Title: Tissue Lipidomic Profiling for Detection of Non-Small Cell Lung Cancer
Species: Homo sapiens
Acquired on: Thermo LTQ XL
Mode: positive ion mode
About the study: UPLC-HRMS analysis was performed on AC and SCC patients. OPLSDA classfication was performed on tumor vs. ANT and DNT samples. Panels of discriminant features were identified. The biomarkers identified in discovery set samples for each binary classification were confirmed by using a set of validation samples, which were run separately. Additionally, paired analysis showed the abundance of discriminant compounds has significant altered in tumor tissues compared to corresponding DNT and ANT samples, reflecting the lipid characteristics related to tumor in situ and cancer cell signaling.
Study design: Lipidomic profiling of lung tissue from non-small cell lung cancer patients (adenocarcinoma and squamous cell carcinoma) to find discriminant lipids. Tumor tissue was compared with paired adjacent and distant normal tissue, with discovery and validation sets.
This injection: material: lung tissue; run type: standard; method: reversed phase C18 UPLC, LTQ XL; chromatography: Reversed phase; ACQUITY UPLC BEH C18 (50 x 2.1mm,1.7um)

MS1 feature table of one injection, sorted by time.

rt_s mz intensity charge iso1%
835 623.6182 2.4e5 - -
835 751.5234 2.2e5 - -
836 365.2773 2.5e5 - -
836 512.4156 2.4e5 - -
836 592.8736 2.1e5 - -
837 724.6628 3.6e5 - -
837 607.3910 3.4e5 - -
837 152.0818 2.8e5 - -
837 124.0758 2.7e5 - -
837 277.2161 2.1e5 - -
838 774.6220 3.7e5 - -
838 622.6127 3.0e5 - -
838 117.0661 1.9e5 - -
839 128.0707 2.5e5 - -
839 735.5215 2.4e5 - -
839 706.6301 2.1e5 - -
841 526.4312 2.4e5 - -
841 139.1229 2.0e5 - -
842 167.1066 2.9e5 - -
843 355.0697 4.0e5 - -
843 921.2740 3.8e5 - -
843 100.9144 3.7e5 - -
843 920.2727 3.7e5 - -
843 121.0861 2.9e5 - -
843 111.0556 2.8e5 - -
843 625.6319 2.8e5 - -
843 694.5660 2.7e5 - -
843 225.0428 2.6e5 - -
843 768.6676 2.0e5 - -
844 299.0617 3.1e5 - -
844 559.5173 2.8e5 - -
844 162.1025 2.8e5 - -
844 434.3241 2.4e5 - -
845 794.6799 3.4e5 - -
845 109.0763 2.6e5 - -
845 251.1431 2.6e5 - -
845 773.6246 2.2e5 - -
846 1070.3270 3.9e5 1 81
846 717.6531 2.5e5 - -
846 419.3153 2.5e5 - -
